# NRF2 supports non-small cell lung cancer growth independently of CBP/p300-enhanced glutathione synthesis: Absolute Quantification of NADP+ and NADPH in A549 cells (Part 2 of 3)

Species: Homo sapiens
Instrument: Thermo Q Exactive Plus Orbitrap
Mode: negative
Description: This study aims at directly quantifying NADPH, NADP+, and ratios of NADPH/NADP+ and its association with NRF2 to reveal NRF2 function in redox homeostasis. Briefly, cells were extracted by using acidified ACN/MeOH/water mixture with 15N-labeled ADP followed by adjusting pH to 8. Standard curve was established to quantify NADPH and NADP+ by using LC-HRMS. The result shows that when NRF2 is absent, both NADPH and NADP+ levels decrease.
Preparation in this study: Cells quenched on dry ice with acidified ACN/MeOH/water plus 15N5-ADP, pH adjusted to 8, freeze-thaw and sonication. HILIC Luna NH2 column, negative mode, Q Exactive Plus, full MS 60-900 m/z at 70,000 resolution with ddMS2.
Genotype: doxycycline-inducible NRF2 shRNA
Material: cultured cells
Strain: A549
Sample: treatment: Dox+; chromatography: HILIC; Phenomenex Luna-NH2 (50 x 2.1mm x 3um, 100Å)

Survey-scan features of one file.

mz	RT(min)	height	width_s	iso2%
202.978	1.86	9.2e4	5	-
94.981	1.86	1.0e6	4	-
448.997	1.87	1.2e5	19	-
272.970	1.87	8.7e4	12	-
135.971	1.87	8.5e5	5	-
202.998	1.87	8.9e4	14	-
460.989	1.87	7.2e4	6	-
174.985	1.88	6.8e4	3	-
90.972	1.88	1.8e5	36	-
231.019	1.88	7.1e4	20	-
84.951	1.89	1.0e6	3	-
203.991	1.89	7.0e5	29	-
300.010	1.89	6.6e5	30	-
538.999	1.89	3.1e5	16	-
270.975	1.89	1.5e5	16	-
94.981	1.89	9.0e5	4	-
76.970	1.89	3.3e5	6	-
178.986	1.90	2.1e5	34	-
316.978	1.90	8.2e4	13	-
284.991	1.91	1.5e6	22	-
132.982	1.91	1.5e6	4	-
375.996	1.91	6.5e5	19	-
532.982	1.91	2.3e5	14	-
192.959	1.91	1.1e5	16	-
219.999	1.92	1.6e5	35	-
472.970	1.92	1.5e5	13	-
496.988	1.92	1.4e5	13	-
206.980	1.92	3.0e5	26	-
332.982	1.92	2.2e5	15	-
199.988	1.92	1.6e5	19	-
364.969	1.92	8.8e4	2	-
554.973	1.92	8.4e4	15	-
160.977	1.93	5.6e5	26	-
224.993	1.93	2.4e5	35	-
361.981	1.93	1.3e5	15	-
301.011	1.93	1.3e5	19	-
376.998	1.93	1.2e5	14	-
456.996	1.93	1.4e6	15	-
442.980	1.93	3.1e5	15	-
68.996	1.93	1.8e5	45	-
346.961	1.93	1.2e5	13	-
524.983	1.93	1.1e5	13	-
65.015	1.94	1.5e6	2	-
135.971	1.94	8.6e5	7	-
99.007	1.94	4.4e5	27	-
176.997	1.94	9.2e4	18	-
84.951	1.95	9.6e5	1	-
218.999	1.95	7.8e5	38	-
76.970	1.95	3.4e5	2	-
204.983	1.95	9.1e4	18	-
80.917	1.95	6.4e4	23	-
285.994	1.95	1.4e5	16	-
216.986	1.96	1.6e5	14	-
176.989	1.96	7.8e4	22	-
219.007	1.96	1.4e6	40	-
457.999	1.96	1.8e5	15	-
414.985	1.96	1.7e5	14	-
217.023	1.96	1.1e5	27	-
84.951	1.97	1.3e6	1	-
360.977	1.97	1.2e6	16	-
378.985	1.97	2.9e5	15	-
614.986	1.97	1.5e5	13	-
621.003	1.97	1.0e5	13	-
216.989	1.97	3.1e5	34	-
222.000	1.97	1.8e5	29	-
270.926	1.97	1.6e5	74	-
202.979	1.97	9.2e4	11	-
202.979	1.97	8.4e4	16	-
174.985	1.97	6.8e4	3	-
172.081	1.98	2.8e5	13	-
216.994	1.98	7.6e5	34	-
304.061	1.98	2.4e5	11	-
540.002	1.98	6.8e4	16	-
321.088	1.98	6.5e4	14	-
65.015	1.99	1.3e6	2	-
217.020	1.99	1.5e5	27	-
76.970	1.99	3.5e5	3	-
172.082	2.00	2.7e5	8	-
376.987	2.00	7.3e4	11	-
217.027	2.01	8.6e4	13	-
216.972	2.02	8.2e4	6	-
344.999	2.02	6.4e4	19	-
172.096	2.02	2.4e5	21	-
132.982	2.03	1.4e6	25	-
220.011	2.03	1.0e5	27	-
217.017	2.03	2.9e5	32	-
172.098	2.03	1.1e5	6	-
141.012	2.04	4.6e5	11	-
189.008	2.04	6.7e4	36	-
65.015	2.04	1.7e6	3	-
143.046	2.04	1.3e5	4	-
174.985	2.04	6.5e4	9	-
94.981	2.05	1.1e6	15	-
73.030	2.05	4.9e5	13	-
208.935	2.05	3.9e5	74	-
289.116	2.05	2.6e5	6	-
271.105	2.05	9.9e4	3	-
359.015	2.06	2.9e5	33	-
508.030	2.06	1.3e5	16	-
184.010	2.06	9.4e4	27	-
60.020	2.06	9.3e4	7	-
286.912	2.06	8.0e4	4	-
283.029	2.06	2.4e5	33	-
387.118	2.06	1.5e5	3	-
216.986	2.06	1.3e5	25	-
84.951	2.07	1.4e6	3	-
128.036	2.07	1.9e5	6	-
330.064	2.07	1.2e5	9	-
65.015	2.07	1.2e6	3	-
78.959	2.08	1.5e6	2	-
148.008	2.08	8.2e5	60	-
141.012	2.08	4.0e5	6	-
525.344	2.08	6.5e4	12	-
195.051	2.09	2.3e5	22	-
562.035	2.09	1.6e5	13	-
428.068	2.09	6.6e4	8	-
228.064	2.09	1.6e6	8	-
285.101	2.09	2.2e5	53	-
504.055	2.09	1.2e5	8	-
406.039	2.09	1.1e5	12	90
340.057	2.09	9.1e4	3	-
78.959	2.10	1.9e6	3	-
61.020	2.10	9.0e4	2	-
449.291	2.10	8.4e4	13	-
362.978	2.10	7.6e4	8	-
96.970	2.10	7.1e4	2	-
386.054	2.10	6.4e4	6	-
84.951	2.10	1.1e6	1	-
122.986	2.10	1.7e5	7	-
511.329	2.11	3.3e5	52	-
422.051	2.11	2.1e5	9	-
179.056	2.11	1.9e5	24	-
225.065	2.11	1.7e5	7	-
310.067	2.11	1.1e5	7	-
498.038	2.11	8.9e4	7	-
537.344	2.11	6.6e4	15	-
511.125	2.12	1.4e5	7	-
400.069	2.13	3.5e5	7	-
128.036	2.13	2.7e5	7	-
176.043	2.13	1.3e5	21	-
247.041	2.13	1.1e5	19	-
635.144	2.13	1.1e5	6	-
512.331	2.13	9.8e4	12	-
177.034	2.13	9.1e4	9	-
260.089	2.13	8.8e4	9	-
288.066	2.13	8.1e5	10	5
344.033	2.13	6.3e5	13	-
350.041	2.13	5.7e5	14	-
324.083	2.13	5.1e5	8	-
89.025	2.13	4.0e5	14	-
210.089	2.13	3.8e5	12	-
410.062	2.13	2.9e5	13	-
76.521	2.13	2.1e5	10	-
193.054	2.13	2.0e5	23	-
426.026	2.13	1.7e5	14	-
497.313	2.13	1.6e5	48	-
366.014	2.13	1.5e5	14	-
229.067	2.13	1.1e5	7	-
419.281	2.13	1.0e5	5	-
406.086	2.13	9.4e4	7	-
339.000	2.13	7.5e4	2	-
203.030	2.13	7.5e4	26	-
253.021	2.13	6.8e4	9	-
468.286	2.13	6.7e4	38	-
254.079	2.14	7.0e5	12	-
486.048	2.14	6.1e5	15	-
187.010	2.14	3.5e5	39	-
143.046	2.14	2.4e5	6	-
160.008	2.14	2.4e5	13	-
489.144	2.14	2.0e5	6	-
613.161	2.14	1.4e5	7	-
344.023	2.14	1.2e5	10	-
63.957	2.14	8.4e4	14	-
472.032	2.14	8.3e4	14	-
587.112	2.14	7.1e4	6	-
84.951	2.14	1.3e6	4	-
141.023	2.14	4.0e5	70	-
584.017	2.14	7.1e4	8	-
153.067	2.14	7.1e4	8	-
197.057	2.14	6.9e4	5	-
179.046	2.15	8.1e4	8	-
228.099	2.15	2.8e5	13	-
330.054	2.15	2.7e5	11	-
433.297	2.15	1.7e5	19	-
590.033	2.15	9.2e4	16	-
523.328	2.15	8.4e4	13	-
346.030	2.15	8.0e4	10	-
360.017	2.15	7.6e4	30	-
178.973	2.15	7.0e4	7	-
306.091	2.16	4.3e5	11	-
172.081	2.16	2.3e5	5	-
487.051	2.16	1.1e5	14	-
158.046	2.16	1.1e5	32	-
65.015	2.16	1.3e6	17	-
203.023	2.16	4.7e5	31	-
271.086	2.16	3.8e5	27	-
309.076	2.16	3.7e5	11	-
388.067	2.16	8.6e4	9	-
351.044	2.16	7.1e4	9	-
319.080	2.17	8.5e4	16	-
73.030	2.18	5.4e5	8	-
207.070	2.18	1.7e5	57	-
390.029	2.18	1.6e5	12	-
432.044	2.18	1.5e5	16	-
61.021	2.18	9.8e4	2	-
240.099	2.18	1.2e5	19	-
568.052	2.18	9.5e4	14	-
84.951	2.19	1.1e6	1	-
78.959	2.20	1.1e6	3	-
76.970	2.20	3.9e5	11	-
236.992	2.20	2.0e5	30	-
210.932	2.20	1.8e5	70	-
135.971	2.20	6.3e5	3	-
80.965	2.20	8.2e4	7	-
374.245	2.20	6.8e4	27	-
84.951	2.21	1.4e6	2	-
263.041	2.21	1.2e5	5	-
61.021	2.23	8.4e4	5	-
318.076	2.23	5.6e5	19	-
241.060	2.23	4.1e5	5	-
274.087	2.23	2.5e5	18	-
157.036	2.23	1.1e5	26	-
196.109	2.24	1.2e5	18	-
76.970	2.27	4.2e5	5	-
141.012	2.27	4.2e5	14	-
80.965	2.27	6.9e4	9	-
84.951	2.28	1.5e6	3	-
172.081	2.29	2.2e5	16	-
94.981	2.31	1.1e6	5	-
114.056	2.31	8.8e4	79	-
202.027	2.31	3.4e5	31	-
140.012	2.32	8.7e4	2	-
175.043	2.33	1.5e6	8	-
155.947	2.33	1.0e6	27	-
135.971	2.33	6.3e5	2	-
621.002	2.34	9.3e4	38	-
84.951	2.35	1.4e6	3	-
94.981	2.36	1.0e6	3	-
172.096	2.36	1.7e5	33	-
140.012	2.36	1.4e5	3	-
172.098	2.36	6.5e4	10	-
73.030	2.37	4.7e5	2	-
76.970	2.37	3.5e5	3	-
216.983	2.38	6.7e4	20	-
73.030	2.40	4.9e5	2	-
96.977	2.40	4.6e5	15	-
99.007	2.40	3.1e5	2	-
84.951	2.41	1.3e6	3	-
73.030	2.43	4.8e5	2	-
154.028	2.43	3.5e5	7	-
78.959	2.43	3.2e5	2	-
155.002	2.43	2.8e5	4	-
99.007	2.43	3.0e5	1	-
347.060	2.44	1.7e5	19	-
132.982	2.44	8.3e5	3	-
135.971	2.44	6.0e5	6	-
61.020	2.46	7.7e4	1	-
155.947	2.46	1.2e6	5	-
96.977	2.47	4.7e5	4	-
98.972	2.47	1.6e5	29	-
73.030	2.48	4.4e5	1	-
61.021	2.48	8.0e4	2	-
141.028	2.49	7.3e4	6	-
156.991	2.49	1.7e6	5	-
175.043	2.49	1.3e6	8	-
172.081	2.49	1.9e5	8	-
154.942	2.49	8.8e4	9	-
76.970	2.50	3.5e5	2	-
155.002	2.50	2.7e5	3	-
78.966	2.50	1.0e5	34	-
84.951	2.52	1.2e6	9	-
94.981	2.52	1.0e6	3	-
96.977	2.52	4.4e5	2	-
76.970	2.53	3.3e5	2	-
99.007	2.53	3.2e5	2	-
155.947	2.54	1.3e6	8	-
141.012	2.54	4.2e5	16	-
94.981	2.54	1.0e6	1	-
144.046	2.56	8.0e4	18	-
96.977	2.56	4.6e5	8	-
84.951	2.58	8.2e5	2	-
141.012	2.59	3.6e5	7	-
76.970	2.60	3.4e5	5	-
61.021	2.61	9.5e4	4	-
172.081	2.61	1.6e5	9	-
172.950	2.61	6.9e4	6	-
155.947	2.62	1.3e6	4	-
65.015	2.62	7.7e5	11	-
135.971	2.62	5.6e5	6	-
141.012	2.62	3.9e5	11	-
172.081	2.62	1.6e5	6	-
175.043	2.62	1.3e6	5	-
407.281	2.62	1.2e5	67	-
235.953	2.62	1.1e5	59	-
644.963	2.63	6.4e4	23	-
135.971	2.63	5.0e5	10	-
76.970	2.65	3.5e5	2	-
216.984	2.67	6.4e4	5	-
84.951	2.69	1.6e6	3	-
256.919	2.69	1.2e5	20	-
94.981	2.70	1.0e6	4	-
89.025	2.70	4.2e5	29	-
334.897	2.70	6.7e4	4	-
568.977	2.70	6.6e4	40	-
155.947	2.71	1.3e6	3	-
485.313	2.71	1.0e5	39	-
486.974	2.71	6.7e4	44	-
175.043	2.72	1.3e6	3	-
99.007	2.72	3.2e5	3	-
76.970	2.73	3.3e5	2	-
175.043	2.74	1.4e6	9	-
115.004	2.74	3.5e5	11	-
155.947	2.74	1.4e6	7	-
172.081	2.74	1.3e5	13	-
61.021	2.74	8.4e4	3	-
156.991	2.75	1.2e6	1	-
84.951	2.75	1.1e6	2	-
76.970	2.75	3.5e5	4	-
68.996	2.75	1.6e5	12	-
172.950	2.75	7.2e4	8	-
133.015	2.76	2.8e5	7	-
73.030	2.77	5.4e5	7	-
61.021	2.77	8.0e4	5	-
156.991	2.77	1.2e6	2	-
94.981	2.78	1.0e6	1	-
84.951	2.78	1.4e6	2	-
83.025	2.79	2.7e5	23	-
73.030	2.79	5.2e5	2	-
71.014	2.79	2.3e5	9	-
99.007	2.80	3.5e5	4	-
135.971	2.81	4.4e5	9	-
156.991	2.82	1.1e6	1	-
76.970	2.82	3.5e5	3	-
526.350	2.82	1.6e5	6	-
410.988	2.82	6.8e4	33	-
172.082	2.83	1.2e5	4	-
172.950	2.83	8.0e4	4	-
65.015	2.84	4.3e5	3	-
203.068	2.84	7.9e4	6	-
76.970	2.85	3.4e5	4	-
132.982	2.85	5.8e5	13	-
189.052	2.85	1.5e5	5	-
155.947	2.86	1.6e6	2	-
545.016	2.86	1.3e5	42	-
216.986	2.86	7.5e4	26	-
328.985	2.87	7.1e4	44	-
84.951	2.88	9.5e5	3	-
65.015	2.88	4.5e5	4	-
345.016	2.88	7.1e4	51	-
156.991	2.89	1.1e6	7	-
172.081	2.89	1.1e5	10	-
172.081	2.89	9.6e4	18	-
172.950	2.89	8.5e4	4	-
94.981	2.90	1.1e6	6	-
71.014	2.90	2.2e5	4	-
84.951	2.94	7.8e5	1	-
135.971	2.94	3.8e5	20	-
141.012	2.96	3.6e5	7	-
96.977	2.96	3.1e5	25	-
155.947	2.97	1.7e6	4	-
175.043	2.97	1.2e6	7	-
173.958	2.97	1.2e6	57	-
233.924	2.97	4.6e5	34	-
292.946	2.97	3.4e5	39	-
218.963	2.97	3.2e5	49	-
233.978	2.97	2.7e5	53	-
310.902	2.97	2.1e5	32	-
310.957	2.97	8.6e4	32	-
157.944	2.97	8.1e4	16	-
214.969	2.97	7.7e4	44	-
329.031	2.97	1.3e5	4	-
154.941	2.97	1.2e5	16	-
172.951	2.97	8.7e4	6	-
293.891	2.97	7.1e4	24	-
84.951	2.99	9.9e5	9	-
73.030	2.99	5.5e5	14	-
76.970	2.99	3.4e5	2	-
94.981	3.00	1.1e6	8	-
141.012	3.00	3.6e5	8	-
61.021	3.02	8.2e4	2	-
172.966	3.02	7.5e4	22	-
172.952	3.02	7.4e4	3	-
292.892	3.03	3.6e5	29	-
234.922	3.03	3.1e5	40	-
193.054	3.03	9.9e4	7	-
132.982	3.04	5.0e5	3	-
83.025	3.04	2.7e5	13	-
115.004	3.04	4.2e5	11	-
130.051	3.04	3.3e5	2	-
96.970	3.05	4.6e5	2	-
307.997	3.05	3.0e5	3	-
390.000	3.05	1.3e5	3	-
314.014	3.05	1.2e5	3	-
232.011	3.05	8.1e5	3	-
76.970	3.05	3.5e5	4	-
192.018	3.05	2.1e5	3	-
247.976	3.05	8.9e4	3	-
286.912	3.05	8.7e4	54	-
289.986	3.05	8.0e4	3	-
411.981	3.05	7.3e4	3	-
